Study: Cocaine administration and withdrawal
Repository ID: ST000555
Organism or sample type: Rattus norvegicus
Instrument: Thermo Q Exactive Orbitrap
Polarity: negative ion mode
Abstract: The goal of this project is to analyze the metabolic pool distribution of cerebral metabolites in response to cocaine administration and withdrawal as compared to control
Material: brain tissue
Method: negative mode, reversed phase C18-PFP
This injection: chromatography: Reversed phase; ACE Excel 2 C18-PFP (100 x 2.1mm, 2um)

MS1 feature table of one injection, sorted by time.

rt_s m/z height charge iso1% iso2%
131 665.3 1.0e4 - - -
131 853.1 9.5e3 - - -
131 620.5 8.5e3 - - -
131 664.3 8.3e3 - - -
131 615.2 8.2e3 - - -
131 509.3 7.7e3 - - -
131 306.2 7.3e3 - - -
131 890.4 6.6e3 - - -
131 675.2 6.4e3 - - -
131 985.8 5.5e3 - - -
131 361.3 5.5e3 - - -
131 829.3 5.5e3 - - -
131 638.4 3.5e4 1 63 25
131 643.4 3.0e4 1 32 -
131 349.2 2.0e4 - - -
131 705.8 1.7e4 - - -
131 410.3 1.7e4 - - -
131 849.3 1.7e4 1 32 -
131 559.9 1.6e4 - - -
131 637.2 1.3e4 - - -
131 302.2 1.2e4 - - -
131 642.3 1.1e4 - - -
131 641.3 1.1e4 - - -
131 645.4 1.0e4 - - -
131 850.2 9.8e3 - - -
131 433.5 9.5e3 - - -
131 450.3 8.6e3 - - -
131 371.3 8.6e3 - - -
131 680.1 7.6e3 - - -
131 593.2 7.4e3 - - -
131 467.1 6.8e3 - - -
131 886.3 6.8e3 - - -
131 499.4 6.4e3 - - -
131 558.8 6.4e3 - - -
131 369.3 6.4e3 - - -
131 303.1 6.1e3 - - -
131 214.2 6.0e3 - - -
131 992.3 6.0e3 - - -
131 470.3 5.9e3 - - -
131 504.4 5.8e3 - - -
132 551.2 3.2e4 - - -
132 844.3 2.8e4 1 48 17
132 610.6 2.2e4 - - -
132 249.0 2.1e4 - - -
132 552.2 2.0e4 1 37 16
132 562.2 1.3e4 - - -
132 443.2 1.0e4 - - -
132 615.8 9.8e3 - - -
132 630.8 9.8e3 - - -
132 185.1 8.8e3 - - -
132 495.2 8.0e3 - - -
132 864.2 7.9e3 - - -
132 250.1 7.7e3 - - -
132 632.1 7.3e3 - - -
132 673.2 7.2e3 1 65 -
132 667.3 7.0e3 - - -
132 312.2 7.0e3 - - -
132 201.2 6.6e3 - - -
132 336.2 6.5e3 - - -
132 778.3 6.3e3 1 59 -
132 699.2 5.8e3 - - -
132 301.0 3.2e4 - - -
132 568.6 3.0e4 - - -
132 340.1 2.4e4 - - -
132 350.3 2.3e4 - - -
132 178.2 2.0e4 - - -
132 519.3 1.9e4 1 44 -
132 724.1 1.9e4 1 49 -
132 630.3 1.5e4 - - -
132 324.3 1.5e4 - - -
132 866.2 1.2e4 - - -
132 591.1 1.2e4 1 39 -
132 339.2 1.1e4 - - -
132 444.3 1.1e4 - - -
132 384.1 1.0e4 - - -
132 875.2 9.6e3 - - -
132 548.1 9.2e3 - - -
132 281.1 9.1e3 - - -
132 373.5 8.8e3 - - -
132 973.5 8.5e3 1 79 -
132 621.2 8.1e3 - - -
132 770.2 7.5e3 - - -
132 507.2 7.4e3 - - -
132 316.2 7.3e3 - - -
132 529.3 7.3e3 1 46 -
132 381.4 7.1e3 - - -
132 159.2 6.9e3 - - -
132 162.1 6.2e3 - - -
132 888.8 6.0e3 - - -
132 939.0 5.7e3 - - -
132 955.2 5.4e3 - - -
133 445.1 3.8e4 1 31 9
133 374.2 1.9e4 1 30 -
133 330.1 1.5e4 1 26 -
133 505.2 1.2e4 1 43 -
133 328.3 9.8e3 1 32 -
133 996.1 8.9e3 - - -
133 655.2 8.6e3 1 66 -
133 463.3 8.4e3 - - -
133 376.2 7.1e3 1 41 -
133 653.0 6.9e3 - - -
133 527.2 6.5e3 - - -
133 325.2 6.4e3 - - -
133 868.3 6.3e3 - - -
133 482.3 6.1e3 - - -
133 323.2 6.1e3 - - -
133 863.2 6.0e3 - - -
133 383.3 5.9e3 - - -
133 653.4 5.7e3 - - -
133 502.3 5.6e3 - - -
133 861.2 5.6e3 1 62 -
133 528.2 5.4e3 - - -
133 405.2 5.3e3 - - -
133 260.2 2.2e4 1 18 -
133 500.3 1.7e4 - - -
133 265.2 1.1e4 1 26 -
133 483.1 1.0e4 - - -
133 464.2 9.6e3 1 43 -
133 878.4 6.3e3 - - -
133 503.3 6.1e3 - - -
133 534.1 5.4e3 - - -
133 660.3 1.2e4 1 52 -
133 288.2 9.7e3 1 31 -
134 297.2 2.8e4 1 14 -
134 654.1 1.4e4 - - -
135 712.4 1.3e4 - - -
135 378.2 7.5e3 - - -
135 795.1 7.1e3 - - -
135 773.0 6.9e3 - - -
135 774.1 5.6e3 - - -
135 399.2 5.4e3 - - -
135 458.1 1.7e4 1 31 -
135 461.2 1.5e4 1 43 -
135 227.2 1.1e4 1 26 -
135 730.1 9.0e3 1 59 -
135 402.2 5.9e3 - - -
136 414.2 3.4e4 1 24 -
136 373.1 3.0e4 - - -
136 460.2 9.6e3 - - -
136 867.4 6.0e3 - - -
136 358.1 1.8e4 1 39 -
136 367.1 1.6e4 1 32 -
136 455.2 1.3e4 1 31 -
136 608.3 1.2e4 - - -
136 607.5 8.6e3 - - -
136 380.2 6.6e3 - - -
137 352.2 9.8e3 - - -
137 411.3 9.0e3 - - -
137 271.1 8.7e3 - - -
137 282.2 3.5e4 1 23 -
137 326.2 1.1e4 - - -
137 521.0 9.5e3 - - -
137 576.0 8.5e3 1 40 -
138 784.2 3.9e4 1 36 9
138 423.1 3.5e4 1 23 25
138 192.1 8.3e3 - - -
138 806.2 8.1e3 - - -
138 580.2 6.6e3 1 44 -
138 311.1 1.5e4 - - -
139 269.2 1.1e4 - - -
139 384.3 8.2e3 1 28 -
139 332.2 8.1e3 - - -
139 341.2 5.9e3 - - -
139 255.2 1.9e4 - - -
139 932.1 1.3e4 - - -
139 831.0 7.6e3 - - -
140 328.1 1.2e4 - - -
140 389.1 8.9e3 - - -
140 417.3 7.6e3 - - -
140 149.0 7.2e3 - - -
140 608.2 1.7e4 1 31 -
140 299.1 1.3e4 - - -
140 287.1 1.0e4 - - -
140 657.4 5.4e3 - - -
140 358.2 1.5e4 - - -
140 977.3 8.6e3 - - -
140 398.2 7.9e3 - - -
140 376.1 7.3e3 - - -
140 253.2 6.4e3 - - -
140 312.1 5.6e3 - - -
140 348.1 5.4e3 - - -
141 258.2 3.8e4 1 16 -
141 233.1 1.3e4 - - -
141 696.4 6.3e3 - - -
141 418.2 1.0e4 - - -
141 135.0 8.5e3 - - -
141 244.1 7.2e3 - - -
141 265.2 6.4e3 - - -
142 477.2 2.6e4 1 28 11
142 666.0 8.0e3 - - -
142 373.1 2.8e4 - - -
142 971.4 6.4e3 - - -
142 395.2 6.1e3 - - -
143 667.6 1.3e4 - - -
143 394.1 1.3e4 - - -
143 963.5 6.6e3 1 54 -
143 248.0 2.5e4 1 23 -
143 272.1 1.6e4 - - -
143 668.1 9.7e3 - - -
143 706.3 9.2e3 - - -
